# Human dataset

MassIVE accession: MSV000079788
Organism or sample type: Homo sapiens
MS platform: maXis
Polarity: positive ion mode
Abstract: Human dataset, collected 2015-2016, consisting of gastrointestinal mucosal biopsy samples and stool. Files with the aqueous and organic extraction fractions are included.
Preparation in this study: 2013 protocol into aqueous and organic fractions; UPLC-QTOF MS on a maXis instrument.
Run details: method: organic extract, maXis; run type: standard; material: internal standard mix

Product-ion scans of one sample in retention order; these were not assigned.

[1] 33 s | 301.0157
mass/charge    intensity
107.060        14
108.068        33
169.063        10
170.074        7
180.033        5
185.082        55
186.090        100
187.092        11
204.030        19
219.045        14
221.059        69
222.064        8
223.055        21
224.062        6

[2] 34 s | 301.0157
mass/charge    intensity
107.061        12
108.067        22
159.077        9
168.055        5
169.064        13
185.081        62
186.089        100
187.093        14
204.032        22
206.033        5
219.045        15
221.059        63
222.062        15
223.055        23

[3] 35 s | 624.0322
mass/charge    intensity
393.971        4
477.989        7
540.006        15
558.015        5
622.030        100

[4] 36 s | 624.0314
mass/charge    intensity
475.994        5
477.988        7
540.005        12
558.016        6
622.029        100

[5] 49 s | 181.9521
mass/charge    intensity
97.968         100
98.940         9
100.933        30
101.946        17
107.085        11
113.964        24
116.967        9
127.942        10
131.018        9
131.973        9
137.958        10
141.959        9
147.878        9
150.098        9

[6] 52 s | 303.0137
mass/charge    intensity
107.060        15
108.068        19
159.082        12
169.064        8
170.069        10
185.082        56
186.089        100
187.092        30
204.032        19
206.030        10
219.045        10
221.059        68
222.058        9
223.058        22

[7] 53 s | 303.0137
mass/charge    intensity
107.060        22
108.068        43
109.071        7
146.073        10
169.064        7
170.067        7
185.082        69
186.089        100
187.092        18
204.035        16
206.030        10
221.057        40
222.061        12
223.055        23

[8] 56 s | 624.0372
mass/charge    intensity
393.973        6
475.994        5
477.988        10
540.006        19
558.015        6
622.029        100

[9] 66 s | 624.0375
mass/charge    intensity
455.985        4
477.990        7
540.006        19
558.016        5
622.030        100

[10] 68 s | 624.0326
mass/charge    intensity
393.969        4
477.987        6
540.005        14
558.014        5
622.030        100
624.031        5

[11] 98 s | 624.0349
mass/charge    intensity
393.970        4
477.988        6
540.006        16
541.007        4
558.017        6
622.029        100
624.033        4

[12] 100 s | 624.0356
mass/charge    intensity
393.970        5
475.992        4
477.989        8
540.006        15
558.019        5
622.030        100

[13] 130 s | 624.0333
mass/charge    intensity
393.971        5
455.987        4
477.991        8
540.006        15
558.017        5
622.029        100

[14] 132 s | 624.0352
mass/charge    intensity
393.972        4
477.990        6
540.006        17
558.016        6
622.029        100

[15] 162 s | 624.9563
mass/charge    intensity
393.974        5
415.974        6
455.994        5
477.993        6
540.008        16
541.010        5
558.019        6
622.034        100
623.038        34

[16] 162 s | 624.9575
mass/charge    intensity
393.974        6
415.977        4
455.992        5
475.999        6
477.993        9
540.012        19
541.015        5
558.017        6
622.035        100
623.038        36

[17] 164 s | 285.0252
mass/charge    intensity
92.050         16
108.045        100
109.048        7
130.018        13
156.013        76
157.015        7

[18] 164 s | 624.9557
mass/charge    intensity
393.973        4
455.991        5
477.993        8
540.010        16
622.034        100
623.036        31

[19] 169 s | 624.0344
mass/charge    intensity
393.972        5
477.990        6
540.006        17
558.016        5
622.030        100

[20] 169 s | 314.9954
mass/charge    intensity
140.054        10
140.996        12
151.150        11
170.071        18
187.060        11
205.039        100
206.046        19
207.039        33
237.031        15
245.074        14
254.075        11
254.792        11
268.908        12
284.995        23

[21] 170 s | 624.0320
mass/charge    intensity
393.971        6
475.996        4
477.988        9
540.006        16
558.016        7
622.029        100

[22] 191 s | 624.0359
mass/charge    intensity
331.953        4
393.972        5
455.988        4
475.993        5
477.988        8
540.005        16
558.015        6
622.030        100

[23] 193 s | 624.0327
mass/charge    intensity
455.985        4
477.988        5
540.007        18
558.021        5
622.030        100

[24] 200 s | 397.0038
mass/charge    intensity
168.055        29
169.061        40
170.069        14
204.032        100
205.040        20
206.031        62
207.036        20
220.027        95
222.024        22
267.994        22
268.997        15
269.984        14
331.938        14
373.097        16

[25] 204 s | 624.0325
mass/charge    intensity
393.970        5
455.989        5
475.994        5
477.989        7
540.005        18
558.017        5
622.029        100

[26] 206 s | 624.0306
mass/charge    intensity
393.970        5
475.992        6
477.988        8
540.005        16
558.015        6
622.029        100

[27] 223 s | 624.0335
mass/charge    intensity
393.971        4
477.989        6
540.006        13
558.017        4
622.029        100

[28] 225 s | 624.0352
mass/charge    intensity
393.970        6
413.975        4
455.988        5
475.994        5
477.988        5
540.005        16
558.017        6
622.029        100

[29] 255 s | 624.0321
mass/charge    intensity
393.972        6
475.995        4
477.990        6
540.006        15
558.014        5
622.029        100

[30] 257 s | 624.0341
mass/charge    intensity
393.971        5
455.987        4
475.995        5
477.988        7
540.007        17
558.017        7
622.029        100
